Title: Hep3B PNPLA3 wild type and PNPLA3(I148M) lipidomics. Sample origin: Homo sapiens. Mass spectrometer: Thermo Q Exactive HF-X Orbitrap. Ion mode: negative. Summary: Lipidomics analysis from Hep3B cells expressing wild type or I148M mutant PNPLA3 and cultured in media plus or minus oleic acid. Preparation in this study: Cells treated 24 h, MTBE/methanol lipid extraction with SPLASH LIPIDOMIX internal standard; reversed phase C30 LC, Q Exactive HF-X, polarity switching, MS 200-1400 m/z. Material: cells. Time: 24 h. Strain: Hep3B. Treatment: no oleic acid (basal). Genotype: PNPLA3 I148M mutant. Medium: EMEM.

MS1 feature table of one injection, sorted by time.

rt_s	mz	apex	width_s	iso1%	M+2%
1006	991.9023	1.2e5	7	68	-
1006	742.6319	4.6e4	10	-	-
1006	868.6875	4.0e4	5	-	-
1007	826.6769	3.2e5	5	50	16
1007	940.6707	2.5e5	6	60	-
1007	862.6558	9.1e4	5	50	67
1007	737.5797	8.1e4	57	40	-
1007	732.5922	7.3e4	8	-	-
1007	1125.8479	5.3e4	5	-	-
1007	1008.6581	4.9e4	4	-	-
1008	1059.8906	1.4e5	6	56	26
1008	848.6855	1.2e5	18	-	-
1008	915.6708	7.0e4	16	-	-
1008	723.5939	5.8e4	10	56	-
1009	758.6072	1.8e5	9	42	-
1009	785.6526	1.7e5	15	30	-
1009	763.6043	9.3e4	15	-	-
1009	1049.6382	5.8e4	19	62	-
1009	721.5864	4.1e4	16	-	-
1010	1182.8094	8.8e4	6	80	-
1011	950.6912	3.7e5	5	63	18
1011	914.6667	2.0e5	17	-	-
1011	900.6474	1.3e5	7	64	-
1011	981.6506	1.2e5	14	60	-
1011	836.6954	8.8e4	4	54	-
1011	899.6955	4.7e4	4	-	-
1011	294.9821	3.9e4	42	-	-
1012	640.5808	4.8e4	5	-	-
1013	678.6036	7.8e4	6	-	-
1013	214.4110	6.7e4	10	-	-
1013	882.6626	4.2e4	10	-	-
1013	780.5818	3.5e5	5	42	-
1013	809.6393	9.2e4	8	70	-
1013	752.6410	7.4e4	5	-	-
1013	851.6371	4.8e4	12	-	-
1014	741.6519	9.4e4	7	49	-
1014	306.9190	3.9e4	14	-	-
1015	762.6005	1.8e5	13	-	-
1015	708.6078	6.8e4	7	-	-
1015	359.0708	4.8e4	18	-	-
1015	874.6538	4.6e4	6	-	-
1016	1083.7636	1.4e5	10	79	34
1016	1195.8127	1.3e5	10	-	-
1016	1057.7483	1.1e5	12	68	-
1016	824.6181	9.6e4	8	-	-
1016	764.6061	6.0e4	8	-	-
1016	812.6201	5.8e4	7	-	-
1016	582.5305	3.9e4	39	-	-
1018	728.6420	5.3e4	9	-	-
1018	844.6466	4.5e4	24	-	-
1019	680.6199	3.6e5	5	56	15
1019	894.6200	1.3e5	8	48	-
1019	520.9099	1.1e5	47	-	-
1019	782.6118	7.2e4	18	-	-
1019	796.6294	5.8e4	7	-	-
1019	1196.8143	5.6e4	7	-	-
1019	697.6135	4.4e4	6	-	-
1019	696.6128	4.2e4	7	-	-
1020	1194.8096	2.0e5	9	-	-
1020	300.0964	1.4e5	81	-	-
1020	774.6226	1.3e5	6	54	-
1020	706.6362	1.2e5	6	52	-
1020	249.0340	4.5e4	28	-	-
1020	716.6168	4.2e4	17	-	-
1020	864.6494	4.0e4	10	-	-
1023	942.6198	1.3e5	6	-	-
1023	920.6754	9.4e4	23	-	-
1023	1010.6073	5.7e4	5	-	-
1024	872.6946	1.4e5	19	-	-
1025	992.6628	2.8e5	5	59	-
1025	873.6773	2.8e5	5	58	27
1025	848.6579	2.8e5	5	47	-
1025	970.6674	1.1e5	5	81	-
1025	942.7243	7.5e4	5	-	-
1025	215.1284	5.4e4	10	-	-
1025	314.1122	5.0e4	49	-	-
1025	582.8804	4.6e4	29	-	-
1025	325.1842	1.7e5	345	-	-
1025	473.2824	1.2e5	5	-	-
1025	1060.6505	9.6e4	5	58	-
1025	986.6458	7.5e4	5	-	-
1025	368.9614	6.8e4	48	-	-
1025	921.6790	5.7e4	17	-	-
1025	1128.6351	5.5e4	5	-	-
1025	285.2072	5.3e4	10	-	-
1025	812.5844	4.9e4	37	-	-
1025	302.8289	4.4e4	9	-	-
1025	941.6525	4.3e4	4	-	-
1025	400.9090	4.0e4	39	-	-
1026	1411.9040	3.0e5	6	69	35
1026	698.6306	2.5e5	5	32	-
1026	953.6938	2.1e5	17	63	25
1026	766.6170	2.1e5	6	76	-
1026	747.6164	1.8e5	75	-	-
1026	771.6391	1.1e5	5	56	38
1026	778.6113	9.9e4	7	60	-
1026	297.1529	9.7e4	102	-	-
1026	1021.6816	8.0e4	12	66	-
1026	983.7313	8.0e4	12	79	-
1026	678.5488	6.8e4	55	-	-
1026	882.7042	4.8e4	7	-	-
1026	766.5398	3.9e4	16	-	-
1027	214.4147	1.4e5	6	-	-
1027	778.6558	1.1e5	4	50	-
1027	713.5377	6.3e4	12	-	-
1027	629.4430	6.0e4	63	-	-
1027	402.9845	5.6e4	7	-	-
1028	514.8931	7.3e4	19	-	-
1028	269.2123	5.0e4	26	-	-
1029	868.6054	1.4e5	21	-	-
1029	1009.7478	1.2e5	12	67	-
1029	1089.6686	5.2e4	3	-	-
1029	721.5859	4.0e4	13	-	-
1030	1224.8193	1.7e5	5	-	-
1030	736.5841	7.7e4	6	-	-
1030	838.6342	6.9e4	5	-	-
1030	873.6965	4.5e4	7	-	-
1031	825.6876	6.0e4	14	-	-
1031	248.9450	4.3e4	5	-	-
1032	781.6073	8.3e4	80	-	-
1032	848.6948	4.5e4	9	-	-
1033	884.7199	6.1e4	5	-	-
1033	227.9815	4.5e4	41	-	-
1033	275.0764	4.4e4	32	-	-
1033	770.6079	3.9e4	8	-	-
1034	696.6074	1.2e5	7	67	38
1035	668.6203	2.9e5	6	57	13
1035	736.6106	2.8e5	6	48	13
1035	762.6026	1.4e5	6	-	-
1035	241.9960	9.9e4	14	-	-
1035	723.6263	8.7e4	7	50	-
1035	690.6406	7.4e4	6	-	-
1035	660.6295	6.7e4	4	-	-
1035	736.6466	6.5e4	6	-	-
1035	804.6325	8.7e4	6	-	-
1036	982.6723	6.9e4	13	47	-
1036	1035.7639	4.2e4	17	-	-
1037	872.6387	2.6e5	18	54	-
1037	918.6185	2.5e5	6	54	22
1037	695.6383	1.0e5	6	-	-
1037	986.6075	8.1e4	7	73	-
1037	821.6496	7.9e4	17	-	-
1038	509.4937	2.8e5	108	-	-
1038	763.6309	7.3e4	4	-	-
1038	648.4693	3.9e4	37	-	-
1039	685.5060	7.3e4	63	58	-
1039	801.6781	5.5e4	18	-	-
1039	896.7214	4.7e4	5	-	-
1039	1126.6272	4.1e4	14	-	-
1040	778.6381	8.3e4	10	-	-
1040	1125.8492	6.1e4	7	77	-
1040	911.7064	4.4e4	18	63	-
1041	820.6456	1.3e5	19	-	-
1041	1001.8416	1.1e5	6	57	71
1041	1029.8693	9.5e4	14	44	-
1041	214.4115	8.4e4	11	-	-
1041	943.6530	8.4e4	15	-	-
1041	965.7044	6.9e4	18	-	-
1042	991.9019	1.9e5	6	75	-
1042	1059.8897	1.6e5	6	66	30
1042	989.6503	1.4e5	15	57	18
1042	869.6082	9.6e4	11	-	-
1042	973.6712	7.0e4	13	73	-
1042	1193.6099	5.7e4	15	-	-
1042	956.6577	5.4e4	24	-	-
1042	962.6859	5.3e4	16	-	-
1042	860.1722	4.4e4	12	-	-
1042	788.6170	4.4e4	9	-	-
1043	712.6461	2.4e5	6	43	-
1043	896.6760	2.1e5	22	-	-
1043	1063.6544	1.8e5	19	61	30
1043	849.6621	1.3e5	16	-	-
1043	710.6498	6.9e4	25	-	-
1043	1125.6230	6.6e4	14	-	-
1043	945.7282	5.9e4	16	-	-
1043	1674.3817	5.8e4	12	129	66
1043	859.2250	5.1e4	14	-	-
1043	986.7579	4.8e4	8	70	-
1043	985.6357	4.8e4	16	-	-
1043	852.3930	4.7e4	13	-	-
1044	780.6341	2.9e5	5	35	-
1044	964.7027	1.1e5	20	-	-
1044	1131.6409	1.1e5	19	72	30
1044	858.7071	9.2e4	4	-	-
1044	1057.6364	7.9e4	18	74	-
1044	944.6603	6.3e4	10	-	-
1044	1011.6404	5.0e4	18	74	-
1044	898.6833	4.7e4	18	-	-
1044	867.0835	4.0e4	16	-	-
1044	664.6252	2.6e5	6	47	17
1044	732.6130	1.2e5	4	51	-
1044	1199.6282	8.1e4	16	-	-
1044	1276.8123	7.9e4	7	85	-
1044	922.6903	5.7e4	14	-	-
1044	876.6857	4.6e4	11	-	-
1045	800.6736	2.5e5	19	-	-
1045	894.6203	7.6e4	9	-	-
1045	847.6637	5.5e4	14	-	-
1046	670.5915	3.7e5	8	50	39
1046	634.6141	2.7e5	8	46	-
1046	863.7039	8.0e4	15	-	-
1046	850.6698	5.2e4	7	-	-
1046	319.1159	4.2e4	10	-	-
1046	297.1621	4.0e4	29	-	-
1047	697.6103	2.3e5	8	45	16
1047	710.6278	2.2e5	5	44	-
1047	778.6156	2.1e5	5	44	-
1047	840.6499	8.8e4	7	-	-
1047	917.6501	4.9e4	18	-	-
1047	766.6577	4.4e4	5	-	-
1048	897.6798	1.0e5	21	-	-
1048	668.6207	1.0e5	6	61	-
1048	863.6581	8.8e4	23	-	-
1048	794.5964	7.4e4	8	-	-
1049	1200.6312	5.0e4	6	-	-
1050	1378.1081	1.4e5	7	105	59
1050	214.4154	4.7e4	11	-	-
1050	1007.8970	4.4e4	35	-	-
1051	510.4972	1.1e5	79	-	-
1051	662.6099	1.0e5	4	51	-
1051	1290.1523	6.4e4	5	80	-
1052	862.6543	1.1e5	24	-	-
1052	764.6051	4.9e4	10	36	-
1053	870.7041	3.8e5	9	53	22
1053	846.6684	5.3e4	18	-	-
1054	938.6877	1.5e5	19	51	-
1055	678.6408	3.4e5	5	44	-
1057	1046.7726	5.1e4	7	67	-
1058	696.6072	6.9e4	5	-	-
1058	567.5361	5.4e4	95	-	-
1058	723.6257	5.1e4	9	-	-
1058	757.6465	3.9e4	33	-	-
1059	876.6486	4.1e4	7	-	-
1059	899.7233	3.8e4	16	-	-
1060	758.6081	8.6e4	6	57	-
1060	920.6369	4.1e4	7	-	-
1061	814.6352	2.2e5	9	55	23
1061	249.0312	3.8e4	42	-	-
1062	737.6419	2.7e5	6	58	-
1062	900.7161	2.2e5	6	64	17
1062	674.6453	2.1e5	6	37	-
1062	784.6231	1.9e5	7	53	-
1062	834.6288	1.9e5	6	58	30
1062	968.7030	6.0e4	5	-	-
1062	854.7091	4.5e4	6	-	-
1063	866.6648	1.6e5	31	57	-
1063	248.9450	4.5e4	22	-	-
1063	652.6254	2.3e5	5	41	-
1063	1085.7800	8.9e4	8	77	30
1063	721.6182	7.3e4	7	-	-
1063	214.4145	5.0e4	11	-	-
1063	704.6565	4.7e4	7	56	-
1063	748.6159	4.3e4	14	-	-
1065	985.7481	1.3e5	9	61	25
1065	910.7365	4.0e4	5	-	-
1066	682.6363	2.0e5	5	55	-
1066	750.6238	1.9e5	5	47	-
1066	719.5864	1.0e5	100	-	-
1066	864.6499	9.1e4	7	58	-
1066	348.9541	4.8e4	57	-	-
1066	839.6185	4.3e4	20	66	-
1067	1011.7643	3.2e5	9	67	21
1067	607.6037	5.0e4	27	-	-
1069	1037.7798	2.8e5	8	68	23
1069	760.6224	4.2e4	8	-	-
1070	720.5900	5.0e4	6	-	-
1071	230.9313	8.4e4	97	-	-
1071	786.6380	8.4e4	8	50	-
1071	1368.9049	5.1e4	4	-	-
1073	204.9399	1.3e5	58	-	-
1073	878.6635	9.9e4	6	-	-
1073	280.9830	6.9e4	40	-	-
1074	747.6305	3.5e5	3	25	-
1074	854.6641	2.7e5	7	54	26
1074	523.5096	2.3e5	109	38	-
1074	780.6726	2.0e5	5	40	-
1074	1345.2745	1.6e5	4	-	-
1074	214.4106	1.2e5	7	-	-
1074	689.3326	1.0e5	4	-	-
1074	941.6968	6.7e4	18	-	-
1074	668.6131	5.1e4	4	-	-
1074	744.5974	5.1e4	6	-	-
1074	902.6861	4.7e4	7	-	-
1074	762.2417	4.7e4	4	-	-
1074	295.2277	4.5e4	8	-	-
1074	538.9597	4.2e4	22	-	-
1074	297.2434	4.1e4	15	-	-
1074	1334.2433	1.6e5	4	83	78
1074	852.6492	1.1e5	5	42	-
1074	486.9968	7.6e4	12	-	-
1074	588.8978	6.6e4	61	-	-
1074	582.8804	6.3e4	11	-	-
1074	302.8319	6.3e4	6	-	-
1074	203.9406	5.5e4	16	-	-
1074	228.9633	5.3e4	8	-	-
1074	1417.9149	5.2e4	10	-	-
1074	510.8812	4.0e4	25	-	-
1074	468.8965	4.0e4	12	-	-
1074	230.9859	3.9e4	15	-	-
1075	838.7144	1.3e5	4	-	-
1075	214.4149	1.2e5	6	-	-
1075	202.9391	9.4e4	130	-	-
1075	1367.9019	7.0e4	12	-	-
1075	595.5676	5.6e4	26	-	-
1075	656.8857	4.8e4	30	-	-
1076	952.7073	3.2e5	5	66	26
1076	1020.6939	7.1e4	3	-	-
1076	789.6430	6.0e4	4	-	-
1076	206.9420	5.1e4	73	-	-
1076	888.7244	5.0e4	9	-	-
1077	236.9299	1.3e5	218	-	-
1077	876.6891	6.5e4	4	-	-
1077	872.6378	5.5e4	9	-	-
1078	682.6377	5.1e4	5	-	-
1078	750.6247	4.5e4	4	-	-
1078	904.6801	3.8e4	7	-	-
1079	1080.8614	6.6e4	22	-	-
1080	902.6643	8.4e4	4	-	-
1081	722.6668	1.3e5	5	40	-
1081	790.6542	8.7e4	6	52	-
1082	875.7140	6.7e4	12	-	-
1083	1317.8853	6.2e4	10	75	45
1084	843.5927	1.2e5	63	-	-
1084	896.6360	2.0e5	7	54	-
1084	964.6238	6.2e4	7	61	-
1084	1032.6120	4.7e4	6	-	-
1085	234.9292	8.6e4	137	-	-
1085	710.6229	6.1e4	6	-	-
1085	666.5101	4.1e4	48	-	-
1086	788.6393	3.8e5	5	50	-
1086	1343.9016	3.5e5	11	80	39
1086	734.6677	1.1e5	5	50	-
1087	708.6519	2.3e5	7	-	-
1087	776.6393	1.7e5	6	-	-
1087	1394.9194	7.4e4	21	-	-
1087	802.6562	7.2e4	5	-	-
1087	1365.8838	5.8e4	11	104	-
1087	1039.9032	5.3e4	7	72	-
1087	1107.8893	4.4e4	7	60	-
1088	902.6852	3.9e4	16	-	-
1091	1393.9137	9.3e4	24	-	-
1091	666.6413	8.4e4	6	-	-
1091	686.6228	4.7e4	4	-	-
1091	734.6292	4.3e4	5	-	-
1092	764.6397	2.9e5	6	48	15
1092	878.6650	1.4e5	7	68	22
1092	684.4557	7.9e4	8	62	-
1092	748.6177	3.9e4	37	-	-
1093	1419.9299	1.8e5	13	85	-
1093	720.5902	5.7e4	54	-	-
1093	886.7388	4.6e4	4	-	-
1094	762.6006	1.7e5	97	-	-
1094	1391.8988	1.3e5	9	91	-
1094	1459.8860	5.5e4	8	75	35
1094	721.5870	4.3e4	22	-	-
1095	816.6494	6.1e4	6	49	-
1096	795.5881	3.8e4	62	-	-
1097	763.6041	8.7e4	84	-	-
1097	738.6615	4.2e4	5	-	-
1098	697.4632	1.0e5	7	-	-
1098	214.4118	5.1e4	19	-	-
1098	1553.8902	4.0e4	12	-	-
1099	1417.9148	2.0e5	10	84	-
1099	1485.9026	6.2e4	9	97	40
1100	698.6229	1.2e5	7	48	38
1100	662.6461	6.6e4	6	-	-
1100	692.6567	6.3e4	6	-	-
1100	854.6642	5.0e4	8	69	-
1100	898.7348	4.4e4	4	-	-
1100	822.6308	3.9e4	6	75	-
1101	697.9653	7.7e4	8	49	-
1102	1445.9462	1.8e5	16	92	-
1102	1357.9168	7.4e4	8	90	31
1103	696.6516	2.3e5	6	52	-
1103	764.6398	1.0e5	6	53	-
1105	1443.9293	1.6e5	8	97	-
1105	265.1479	3.9e4	88	-	-
1106	942.7179	1.3e5	23	65	25
1106	706.6724	1.1e5	5	-	-
1106	1013.7788	8.8e4	7	81	25
1106	955.7104	6.9e4	16	-	-
1106	1511.9159	6.7e4	6	71	37
1106	248.8895	5.1e4	46	-	-
1107	710.4713	6.3e4	9	84	-
1108	1039.7947	1.6e5	7	80	29
1108	874.6915	5.4e4	28	-	-
1109	1383.9333	1.6e5	10	91	40
1109	842.6659	9.3e4	8	46	-
1109	956.7140	3.9e4	23	-	-
1110	748.6825	1.0e5	5	63	-
1110	816.6695	4.8e4	5	63	-
1110	248.9482	4.2e4	42	-	-
1110	757.6468	4.1e4	77	-	-
1111	820.7400	8.5e4	5	51	-
1111	214.4125	5.0e4	7	-	-
1112	1471.9621	1.4e5	20	95	-
1113	538.5287	1.0e5	76	27	-
1113	1470.9492	6.7e4	20	-	-
1113	849.6787	4.7e4	22	-	-
1115	1409.9501	1.5e5	9	92	39
